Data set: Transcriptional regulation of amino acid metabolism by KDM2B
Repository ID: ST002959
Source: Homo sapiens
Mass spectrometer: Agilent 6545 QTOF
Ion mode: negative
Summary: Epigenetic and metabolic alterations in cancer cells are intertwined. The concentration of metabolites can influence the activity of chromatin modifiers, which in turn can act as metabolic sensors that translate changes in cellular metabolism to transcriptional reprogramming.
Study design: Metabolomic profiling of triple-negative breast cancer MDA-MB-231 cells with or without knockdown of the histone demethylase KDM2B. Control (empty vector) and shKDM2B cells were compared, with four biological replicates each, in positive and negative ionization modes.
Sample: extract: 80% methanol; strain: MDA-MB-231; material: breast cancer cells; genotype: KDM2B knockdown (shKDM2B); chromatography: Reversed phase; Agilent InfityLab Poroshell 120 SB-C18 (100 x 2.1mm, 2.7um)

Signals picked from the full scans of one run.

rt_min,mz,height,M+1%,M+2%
6.93,143.0701,5.0e4,-,-
6.93,158.0108,4.4e4,-,-
6.95,487.1958,1.2e5,27,-
6.96,215.0922,3.0e5,-,-
6.96,472.2416,7.0e4,25,-
6.96,873.4336,3.9e4,46,12
6.97,241.1188,1.7e5,15,-
6.98,248.0413,6.9e4,-,-
6.98,759.3902,6.2e4,34,11
6.99,144.9907,8.8e4,-,-
6.99,607.2740,5.2e4,29,8
7.00,229.1077,1.2e5,11,-
7.01,98.9476,4.4e4,-,-
7.03,808.9571,4.9e4,89,-
7.04,505.1982,3.0e5,23,-
7.04,185.0268,2.5e5,9,-
7.04,385.2463,1.3e5,26,-
7.04,336.1693,6.2e4,15,36
7.04,557.2956,6.1e4,28,-
7.04,92.9942,4.8e4,-,-
7.05,158.0810,1.0e5,-,-
7.07,599.3520,3.1e5,29,5
7.07,398.1521,6.9e4,15,35
7.07,344.1829,5.3e4,-,-
7.08,248.0414,6.7e4,-,-
7.08,635.3302,3.9e4,31,34
7.09,145.0495,1.0e5,-,-
7.10,428.2512,7.6e4,23,-
7.14,279.1480,2.9e5,14,29
7.14,295.1120,1.2e5,15,-
7.14,311.1594,6.9e4,-,-
7.14,301.1291,4.3e4,19,-
7.15,455.2519,2.0e5,21,4
7.18,719.3443,9.7e4,70,-
7.19,599.3519,1.4e5,31,-
7.19,248.0416,6.8e4,-,-
7.19,99.0073,4.1e4,-,-
7.19,144.9907,8.5e4,-,-
7.19,563.2833,6.4e4,38,-
7.19,158.0110,4.7e4,-,-
7.20,120.0442,4.1e4,-,-
7.22,463.2209,1.1e5,22,4
7.22,659.2549,5.9e4,30,12
7.22,487.2417,4.6e4,30,-
7.23,130.9913,7.6e4,-,-
7.23,973.4549,4.6e4,94,-
7.24,585.2197,1.9e5,30,7
7.24,440.2141,4.0e4,21,-
7.26,252.0879,2.8e5,12,-
7.26,883.3591,6.9e4,47,13
7.26,321.1088,3.6e4,26,-
7.27,399.2727,9.7e4,21,-
7.27,339.1021,5.0e4,22,-
7.27,626.3993,4.3e4,36,-
7.28,239.0922,4.7e4,13,-
7.28,92.9265,4.6e4,-,-
7.30,241.1188,3.4e5,12,-
7.31,277.1558,9.3e4,15,-
7.31,144.9907,8.2e4,-,-
7.31,332.1652,4.3e4,-,-
7.32,716.3117,2.4e5,32,11
7.32,158.0810,1.5e5,-,-
7.32,300.1933,9.9e4,-,-
7.32,135.0440,5.2e4,-,-
7.32,271.1185,3.8e4,-,-
7.33,323.0702,8.8e4,13,-
7.33,344.1829,7.5e4,-,-
7.35,131.0702,1.5e5,-,-
7.35,317.1239,9.0e4,17,-
7.35,248.0411,7.1e4,-,-
7.35,747.3361,5.5e4,39,11
7.35,316.1663,4.5e4,-,-
7.35,239.0590,1.9e5,10,-
7.36,887.4831,5.3e4,49,15
7.38,145.0495,8.1e4,-,-
7.38,605.2616,7.4e4,25,-
7.38,231.0499,4.7e4,-,-
7.40,316.1873,1.4e5,-,-
7.40,577.7782,4.6e4,45,-
7.41,177.0201,9.5e4,-,-
7.41,98.9476,4.5e4,-,-
7.44,248.0245,8.2e4,-,-
7.44,239.0923,5.0e4,16,-
7.45,203.0340,7.6e4,-,-
7.45,231.0867,4.3e4,-,-
7.46,170.8321,6.2e4,-,-
7.47,581.7371,1.8e5,53,-
7.47,717.8733,7.2e4,65,-
7.48,358.1984,1.5e5,19,-
7.48,243.0874,4.4e4,-,-
7.49,131.0702,2.7e5,7,-
7.49,546.2203,1.0e5,49,-
7.49,168.8351,4.2e4,-,-
7.50,421.1375,1.7e5,19,-
7.50,176.9351,8.3e4,-,-
7.50,375.1656,8.2e4,23,-
7.52,287.1136,6.7e4,-,-
7.52,172.0970,4.9e4,-,-
7.53,248.0415,7.7e4,-,-
7.53,435.2252,3.5e5,23,4
7.54,313.1316,3.7e4,15,-
7.55,273.0982,1.8e5,14,-
7.55,254.0219,1.6e5,-,-
7.58,226.9942,1.3e5,-,-
7.58,350.1726,7.4e4,22,-
7.58,187.0601,6.0e4,-,-
7.58,170.9862,3.7e4,-,-
7.59,394.1986,8.5e4,24,-
7.59,486.2206,4.9e4,24,-
7.60,334.1773,1.9e5,18,3
7.64,780.8506,1.5e5,84,-
7.64,248.0413,7.7e4,-,-
7.64,275.0577,6.4e4,-,-
7.64,648.2997,4.8e4,34,-
7.64,644.3527,6.8e4,35,10
7.66,481.2132,3.1e5,23,3
7.68,588.2899,2.0e5,30,38
7.68,351.1021,1.5e5,19,-
7.68,428.1588,8.0e4,-,-
7.68,236.0380,4.2e4,-,-
7.69,182.9875,7.2e4,-,-
7.69,484.2405,4.3e4,28,-
7.69,372.2140,5.0e4,-,-
7.69,289.0115,4.2e4,-,-
7.70,159.0650,1.7e5,-,-
7.70,231.0867,7.8e4,-,-
7.70,127.0751,5.5e4,-,-
7.71,192.0657,9.3e4,-,-
7.72,586.2515,1.5e5,57,-
7.72,131.0702,8.7e4,-,-
7.72,664.3464,5.9e4,37,10
7.74,409.1859,5.7e4,22,41
7.74,339.1021,5.0e4,16,-
7.74,316.1662,4.1e4,-,-
7.75,285.0006,6.7e4,-,-
7.75,691.7105,4.0e4,47,-
7.76,364.1882,1.2e5,19,-
7.77,522.2386,2.9e5,26,3
7.77,950.5400,2.0e5,99,-
7.77,973.5414,9.5e4,123,-
7.77,598.3580,6.6e4,28,-
7.77,945.5216,5.1e4,99,-
7.77,99.0073,4.4e4,-,-
7.78,355.0730,2.0e5,17,-
7.78,667.1897,1.8e5,38,13
7.78,874.8852,1.5e5,101,-
7.78,927.5340,6.9e4,111,-
7.78,379.0972,6.7e4,18,-
7.78,401.0786,6.3e4,17,-
7.78,417.0441,5.1e4,22,-
7.78,396.0873,4.1e4,-,-
7.79,267.0099,5.3e4,-,-
7.79,391.0506,4.9e4,-,-
7.80,207.0116,1.4e5,-,-
7.80,172.0970,8.2e4,-,-
7.80,130.9913,7.5e4,-,-
7.80,431.0702,4.3e4,-,-
7.80,739.3512,1.0e5,43,9
7.80,202.0375,7.3e4,-,-
7.80,426.1902,6.1e4,-,-
7.80,558.2337,6.1e4,36,-
7.80,815.3786,4.0e4,112,-
7.81,277.0496,7.7e4,-,-
7.81,188.0217,5.1e4,-,-
7.81,454.2677,3.6e4,27,-
7.82,451.2567,8.8e4,27,-
7.82,473.2384,6.7e4,21,-
7.85,371.2301,1.1e5,17,-
7.86,275.1040,2.1e5,-,-
7.86,171.0652,6.7e4,-,-
7.86,127.0751,4.1e4,-,-
7.87,165.0545,1.4e5,-,-
7.87,328.2245,6.8e4,-,-
7.87,329.1600,4.8e4,21,-
7.87,98.9476,4.4e4,-,-
7.89,271.0210,3.6e4,-,-
7.90,313.1329,2.7e5,18,30
7.90,345.1434,8.0e4,-,-
7.90,962.9097,6.2e4,113,-
7.90,844.8931,5.8e4,88,-
7.90,488.2276,4.4e4,21,-
7.90,323.1612,4.1e4,21,-
7.91,696.8508,7.8e4,83,-
7.93,314.2089,4.2e4,-,-
7.94,874.4014,5.4e4,89,-
7.95,766.4104,5.4e4,29,-
7.95,188.9971,4.7e4,-,-
7.97,207.0291,4.8e4,-,-
7.97,901.9653,3.9e4,104,-
7.98,541.2161,5.3e4,30,-
7.98,209.0034,9.2e4,-,-
7.98,229.1077,9.1e4,-,-
7.98,911.4868,4.6e4,43,18
7.99,321.0567,3.9e4,-,-
8.00,186.1124,2.4e5,-,-
8.01,295.0758,8.3e4,14,-
8.01,428.1421,5.0e4,24,39
8.01,929.4597,4.5e4,53,14
8.02,333.1194,7.0e4,-,-
8.02,513.2826,6.7e4,30,-
